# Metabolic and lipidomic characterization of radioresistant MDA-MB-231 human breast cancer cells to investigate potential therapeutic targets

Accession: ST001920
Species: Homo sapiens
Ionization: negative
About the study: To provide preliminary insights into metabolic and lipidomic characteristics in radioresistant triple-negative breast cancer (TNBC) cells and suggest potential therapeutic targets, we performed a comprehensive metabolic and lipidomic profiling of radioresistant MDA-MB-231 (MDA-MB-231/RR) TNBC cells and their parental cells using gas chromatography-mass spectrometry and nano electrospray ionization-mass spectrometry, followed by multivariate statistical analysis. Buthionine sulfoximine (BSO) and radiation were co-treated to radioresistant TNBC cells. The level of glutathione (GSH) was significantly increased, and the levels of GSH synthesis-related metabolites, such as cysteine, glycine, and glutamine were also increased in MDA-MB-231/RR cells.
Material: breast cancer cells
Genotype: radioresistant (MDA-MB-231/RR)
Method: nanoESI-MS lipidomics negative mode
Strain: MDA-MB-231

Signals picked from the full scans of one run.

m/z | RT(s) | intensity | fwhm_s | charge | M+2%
636.7 | 75 | 3.0e3 | 3 | - | -
539.2 | 75 | 7.9e3 | 6 | - | -
581.3 | 75 | 4.5e3 | 7 | - | -
589.7 | 75 | 4.2e3 | 8 | - | -
830.8 | 75 | 4.0e3 | 5 | - | -
886.7 | 75 | 3.6e3 | 3 | - | -
750.5 | 75 | 3.4e3 | 4 | - | -
1061.7 | 75 | 3.3e3 | 2 | - | -
748.5 | 75 | 3.3e3 | 3 | - | -
1061.2 | 75 | 3.1e3 | 3 | - | -
553.2 | 75 | 3.0e3 | 4 | - | -
1042.4 | 75 | 3.0e3 | 4 | - | -
654.2 | 75 | 3.0e3 | 4 | - | -
804.4 | 75 | 2.9e3 | 4 | - | -
623.7 | 75 | 2.9e3 | 7 | - | -
806.4 | 75 | 6.5e3 | 4 | - | -
615.5 | 75 | 5.8e3 | 2 | - | -
761.9 | 75 | 5.1e3 | 7 | - | -
591.3 | 75 | 4.6e3 | 4 | - | -
834.0 | 75 | 4.6e3 | 2 | - | -
1038.9 | 75 | 3.7e3 | 2 | - | -
1012.6 | 75 | 2.9e3 | 3 | - | -
557.2 | 75 | 7.7e3 | 5 | - | -
783.7 | 75 | 7.6e3 | 2 | - | -
759.2 | 75 | 7.4e3 | 3 | - | -
568.2 | 75 | 7.3e3 | 5 | - | -
560.7 | 75 | 7.1e3 | 5 | - | -
582.0 | 75 | 6.0e3 | 2 | - | -
630.4 | 75 | 5.6e3 | 1 | - | -
590.0 | 75 | 5.4e3 | 5 | - | -
560.6 | 75 | 5.3e3 | 1 | - | -
634.8 | 75 | 5.1e3 | 2 | - | -
576.2 | 75 | 4.9e3 | 8 | - | -
1062.7 | 75 | 4.5e3 | 4 | - | -
640.2 | 75 | 4.5e3 | 3 | - | -
598.1 | 75 | 4.5e3 | 6 | - | -
818.4 | 75 | 4.4e3 | 7 | - | -
789.9 | 75 | 4.3e3 | 6 | - | -
618.2 | 75 | 4.2e3 | 8 | - | -
605.2 | 75 | 4.1e3 | 4 | - | -
